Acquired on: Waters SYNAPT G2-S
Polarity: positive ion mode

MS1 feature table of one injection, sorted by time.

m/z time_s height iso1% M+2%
297.919 706 3.0e2 - -
131.929 707 3.7e2 - -
595.310 707 2.4e2 - -
621.323 708 2.6e2 - -
118.064 708 2.4e2 - -
104.008 708 3.0e2 - -
142.964 710 2.2e2 - -
513.236 710 2.3e2 - -
298.919 710 3.4e2 - -
341.088 710 2.2e2 - -
186.183 711 4.6e2 - -
115.957 711 3.0e2 - -
136.060 712 2.9e2 - -
133.927 712 3.2e2 - -
621.325 712 3.0e2 - -
228.065 712 2.5e2 - -
97.968 712 3.7e2 - -
285.295 712 3.6e2 - -
411.015 715 3.9e2 - -
171.147 715 3.7e2 - -
437.469 715 2.5e2 - -
513.231 715 3.5e2 - -
604.316 715 2.3e2 - -
100.956 715 2.2e2 - -
133.930 716 2.2e2 - -
194.116 716 2.6e2 - -
133.928 716 3.3e2 - -
275.973 716 2.4e2 - -
141.982 717 3.5e2 - -
131.929 717 3.3e2 - -
228.050 717 2.2e2 - -
411.011 717 2.7e2 - -
279.087 717 2.6e2 - -
285.295 719 2.3e2 - -
100.956 719 2.3e2 - -
194.117 719 2.4e2 - -
142.966 720 2.1e2 - -
171.147 721 3.8e2 - -
513.234 721 3.4e2 - -
604.322 721 2.3e2 - -
131.929 721 2.4e2 - -
285.293 721 2.8e2 - -
394.000 721 2.2e2 - -
621.327 722 2.7e2 - -
104.008 722 2.4e2 - -
397.197 725 2.2e2 - -
437.472 725 2.2e2 - -
441.201 725 2.2e2 - -
603.310 725 4.4e2 - -
604.318 725 3.1e2 - -
334.087 725 2.2e2 - -
460.270 726 2.4e2 - -
235.167 726 2.3e2 - -
137.985 727 3.4e2 - -
621.323 727 3.1e2 - -
495.225 728 2.6e2 - -
126.971 728 2.6e2 - -
437.467 728 2.9e2 - -
297.920 728 2.5e2 - -
131.929 728 2.6e2 - -
115.957 729 2.8e2 - -
245.148 729 2.4e2 - -
268.260 729 3.1e2 - -
214.912 729 2.2e2 - -
97.968 730 3.7e2 - -
350.249 730 2.6e2 - -
161.130 730 2.3e2 - -
411.016 730 3.9e2 - -
100.956 730 3.5e2 - -
513.229 731 4.1e2 - -
604.315 731 3.1e2 - -
411.019 731 2.7e2 - -
285.294 731 2.5e2 - -
201.162 731 2.2e2 - -
136.061 731 2.4e2 - -
131.929 731 3.3e2 - -
495.223 731 2.3e2 - -
411.014 732 4.2e2 30 -
187.145 732 2.8e2 - -
141.956 733 3.2e2 - -
106.003 733 2.5e2 - -
170.097 733 2.4e2 - -
135.925 733 2.2e2 - -
297.919 734 2.8e2 - -
115.957 734 3.0e2 - -
513.235 734 2.7e2 - -
167.993 734 2.3e2 - -
437.471 735 3.3e2 - -
104.007 735 2.8e2 - -
74.931 735 2.2e2 - -
300.989 735 4.5e2 19 22
114.969 735 2.8e2 - -
513.229 735 2.6e2 - -
141.957 735 2.5e2 - -
179.061 735 2.2e2 - -
290.062 736 2.2e2 - -
141.981 736 2.4e2 - -
394.000 736 2.6e2 - -
133.928 737 3.4e2 - -
285.299 737 2.5e2 - -
186.185 737 2.6e2 - -
126.971 737 2.7e2 - -
341.088 738 2.6e2 - -
604.317 738 2.6e2 - -
104.008 738 2.7e2 - -
230.247 738 2.9e2 - -
115.957 738 3.5e2 - -
259.166 738 3.1e2 - -
131.929 739 2.6e2 - -
259.163 741 3.4e2 - -
495.219 741 2.8e2 - -
214.915 741 2.6e2 - -
186.182 741 2.8e2 - -
334.089 741 2.1e2 - -
171.148 742 3.2e2 - -
245.148 742 2.6e2 - -
119.085 742 2.1e2 - -
115.957 743 2.4e2 - -
145.100 743 2.8e2 - -
411.013 744 3.5e2 - -
495.225 744 2.5e2 - -
126.971 744 2.5e2 - -
131.929 744 3.2e2 - -
98.961 744 3.5e2 - -
97.968 744 4.2e2 - -
179.063 744 2.9e2 - -
437.469 745 3.0e2 - -
171.147 745 3.0e2 - -
141.957 746 3.0e2 - -
513.234 747 2.7e2 - -
621.325 747 2.6e2 - -
194.115 747 2.2e2 - -
145.099 747 2.5e2 - -
171.148 747 3.1e2 - -
285.295 748 2.1e2 - -
350.248 748 3.2e2 - -
214.915 748 2.8e2 - -
341.088 749 2.3e2 - -
495.223 749 2.8e2 - -
115.957 749 2.4e2 - -
103.955 749 2.1e2 - -
131.928 749 3.1e2 - -
99.512 749 2.6e2 - -
104.007 749 2.2e2 - -
411.013 750 2.8e2 - -
341.092 750 2.7e2 - -
237.182 750 2.4e2 - -
621.320 750 2.3e2 - -
105.069 750 2.5e2 - -
113.964 752 2.4e2 - -
187.146 752 2.5e2 - -
285.294 752 2.3e2 - -
411.015 754 3.5e2 - -
118.065 754 2.1e2 - -
105.070 754 2.7e2 - -
437.470 754 2.3e2 - -
125.985 754 4.7e2 - -
99.511 754 2.4e2 - -
113.963 755 3.4e2 - -
260.169 755 2.2e2 - -
105.033 755 2.4e2 - -
171.148 756 4.2e2 - -
115.957 756 2.5e2 - -
621.324 757 2.8e2 - -
350.249 757 2.2e2 - -
100.956 759 2.8e2 - -
411.015 759 3.4e2 - -
133.099 759 3.1e2 - -
237.183 759 4.3e2 - -
350.248 759 2.6e2 - -
243.190 759 2.2e2 - -
437.471 759 2.6e2 - -
93.070 760 2.2e2 - -
97.968 760 3.1e2 - -
202.165 760 4.0e2 - -
118.064 760 2.7e2 - -
105.069 760 2.7e2 - -
595.312 760 2.3e2 - -
126.970 761 2.9e2 - -
119.084 761 2.8e2 - -
604.318 761 2.4e2 - -
182.960 761 2.3e2 - -
133.062 761 2.2e2 - -
125.986 761 4.7e2 - -
131.085 761 2.5e2 - -
287.276 761 3.5e2 - -
133.928 761 3.1e2 - -
260.168 762 4.1e2 - -
115.957 762 3.4e2 - -
171.147 762 2.8e2 - -
220.175 762 2.2e2 - -
604.319 762 2.6e2 - -
285.294 762 2.5e2 - -
100.956 763 3.2e2 - -
194.116 763 2.4e2 - -
243.190 763 2.3e2 - -
337.101 763 2.8e2 - -
341.088 763 2.3e2 - -
300.990 764 2.4e2 - -
173.131 764 2.7e2 - -
